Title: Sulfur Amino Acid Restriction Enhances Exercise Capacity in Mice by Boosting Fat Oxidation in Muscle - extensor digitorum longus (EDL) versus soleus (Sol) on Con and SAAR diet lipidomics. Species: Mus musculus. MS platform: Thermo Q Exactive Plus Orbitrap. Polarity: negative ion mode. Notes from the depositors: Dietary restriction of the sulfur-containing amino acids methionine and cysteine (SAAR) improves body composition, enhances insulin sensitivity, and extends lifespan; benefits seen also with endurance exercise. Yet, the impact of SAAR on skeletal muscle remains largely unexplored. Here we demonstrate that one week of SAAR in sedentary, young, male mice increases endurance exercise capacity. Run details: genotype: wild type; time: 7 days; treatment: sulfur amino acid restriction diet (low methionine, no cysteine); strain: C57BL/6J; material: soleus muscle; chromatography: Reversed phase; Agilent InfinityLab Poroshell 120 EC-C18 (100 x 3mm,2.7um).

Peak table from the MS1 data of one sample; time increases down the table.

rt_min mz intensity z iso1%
13.93 445.208 6.4e4 - -
13.93 357.156 5.7e4 - -
13.93 331.140 5.5e4 - -
13.93 981.585 5.5e4 - -
13.93 277.181 4.9e4 - -
13.93 437.342 4.7e4 - -
13.93 301.202 4.6e4 - -
13.93 371.171 4.5e4 - -
13.93 401.218 4.0e4 - -
13.95 729.648 1.2e5 - -
13.95 513.489 7.5e4 - -
13.95 680.629 7.2e4 - -
13.95 647.598 7.0e4 - -
13.95 299.186 6.9e4 - -
13.95 389.182 6.7e4 - -
13.95 431.228 6.5e4 - -
13.95 209.155 6.4e4 - -
13.95 489.375 6.4e4 - -
13.95 359.171 6.3e4 - -
13.95 357.192 5.9e4 - -
13.95 331.176 5.8e4 - -
13.95 467.410 5.8e4 - -
13.95 301.129 5.7e4 - -
13.95 301.166 5.5e4 - -
13.95 998.766 5.0e4 - -
13.95 289.129 4.2e4 - -
13.95 646.955 4.1e4 - -
13.98 831.557 1.0e5 - -
13.98 693.640 9.8e4 1 37
13.98 791.638 8.0e4 - -
13.98 665.610 7.9e4 - -
13.98 808.387 7.5e4 - -
13.98 758.963 7.1e4 - -
13.98 761.934 7.0e4 - -
13.98 421.405 6.9e4 - -
13.98 225.113 6.8e4 - -
13.98 315.181 6.7e4 - -
13.98 565.520 6.4e4 - -
13.98 283.155 5.9e4 - -
13.98 811.588 5.9e4 - -
13.98 273.063 5.8e4 - -
13.98 341.161 5.8e4 - -
13.98 662.969 5.7e4 - -
13.98 271.155 5.5e4 - -
13.98 461.239 5.2e4 - -
13.98 821.646 5.2e4 - -
13.98 343.140 5.1e4 - -
13.98 255.105 4.8e4 - -
13.98 243.087 4.7e4 - -
13.98 343.213 3.9e4 - -
14.00 804.578 1.6e5 1 60
14.00 649.615 8.7e4 - -
14.00 893.562 7.2e4 - -
14.00 597.329 6.7e4 - -
14.00 327.145 6.1e4 - -
14.00 948.549 5.7e4 - -
14.00 415.234 4.6e4 - -
14.00 433.140 4.5e4 - -
14.00 490.302 4.2e4 - -
14.00 366.271 4.2e4 - -
14.00 415.197 4.1e4 - -
14.02 812.522 1.6e5 1 44
14.02 239.060 1.3e5 - -
14.02 577.556 9.9e4 - -
14.02 465.431 8.0e4 - -
14.02 819.649 7.5e4 - -
14.02 663.629 6.4e4 3 95
14.02 687.573 6.1e4 - -
14.02 404.104 5.3e4 - -
14.02 290.969 4.9e4 - -
14.02 271.192 4.8e4 - -
14.02 982.772 4.8e4 - -
14.02 666.964 4.2e4 - -
14.02 297.171 3.9e4 - -
14.05 949.598 1.9e5 - -
14.05 866.548 1.7e5 - -
14.05 533.421 1.5e5 - -
14.05 439.379 1.3e5 - -
14.05 818.543 1.2e5 - -
14.05 851.657 9.8e4 1 49
14.05 925.598 9.8e4 - -
14.05 602.429 8.5e4 - -
14.05 820.551 7.0e4 - -
14.05 299.114 7.0e4 - -
14.05 977.796 6.3e4 - -
14.05 211.098 6.2e4 - -
14.05 269.140 5.7e4 - -
14.05 593.588 5.5e4 - -
14.05 870.569 4.3e4 - -
14.07 847.486 1.7e5 - -
14.07 515.410 1.6e5 1 46
14.07 825.504 1.1e5 - -
14.07 761.836 8.2e4 - -
14.07 902.469 8.2e4 - -
14.07 616.446 7.9e4 - -
14.07 295.228 5.6e4 - -
14.07 669.494 5.6e4 - -
14.07 297.134 4.8e4 - -
14.07 286.000 4.8e4 - -
14.09 682.287 1.2e5 - -
